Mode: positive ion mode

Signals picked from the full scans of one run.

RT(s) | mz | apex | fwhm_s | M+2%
134 | 1057.237 | 3.7e1 | 4 | -
134 | 1599.783 | 3.7e1 | 3 | -
134 | 1883.300 | 3.7e1 | 3 | -
134 | 127.040 | 3.6e1 | 4 | -
134 | 1640.765 | 3.6e1 | 2 | -
134 | 1841.247 | 3.6e1 | 3 | -
134 | 1885.299 | 3.5e1 | 3 | -
134 | 963.248 | 3.5e1 | 3 | -
134 | 1827.294 | 3.4e1 | 3 | -
134 | 1803.340 | 3.3e1 | 3 | -
134 | 931.070 | 9.6e1 | 5 | -
134 | 1093.110 | 7.9e1 | 5 | -
134 | 1064.162 | 7.2e1 | 5 | -
134 | 1416.253 | 6.3e1 | 3 | -
134 | 1517.186 | 5.5e1 | 4 | -
134 | 1840.220 | 5.2e1 | 3 | -
134 | 764.133 | 4.9e1 | 4 | -
134 | 1747.328 | 4.8e1 | 2 | -
134 | 1225.152 | 3.7e1 | 2 | -
134 | 1511.242 | 3.5e1 | 3 | -
135 | 705.103 | 9.7e1 | 6 | -
135 | 1137.191 | 6.1e1 | 4 | -
135 | 671.145 | 5.7e1 | 4 | -
135 | 851.104 | 5.4e1 | 5 | -
135 | 1546.145 | 4.9e1 | 4 | -
135 | 412.006 | 4.5e1 | 7 | -
135 | 1144.122 | 1.0e2 | 5 | -
135 | 1469.190 | 6.7e1 | 4 | -
135 | 723.077 | 4.0e1 | 6 | -
136 | 721.069 | 1.1e2 | 5 | -
136 | 720.066 | 9.7e1 | 6 | -
136 | 609.097 | 7.8e1 | 5 | -
136 | 332.057 | 1.0e2 | 6 | -
136 | 429.976 | 5.3e1 | 6 | -
136 | 478.053 | 4.2e1 | 5 | -
137 | 429.985 | 5.3e1 | 6 | -
137 | 426.972 | 4.8e1 | 6 | -
137 | 318.057 | 1.1e2 | 6 | -
140 | 286.139 | 6.5e1 | 5 | -
141 | 178.125 | 1.0e2 | 2 | -
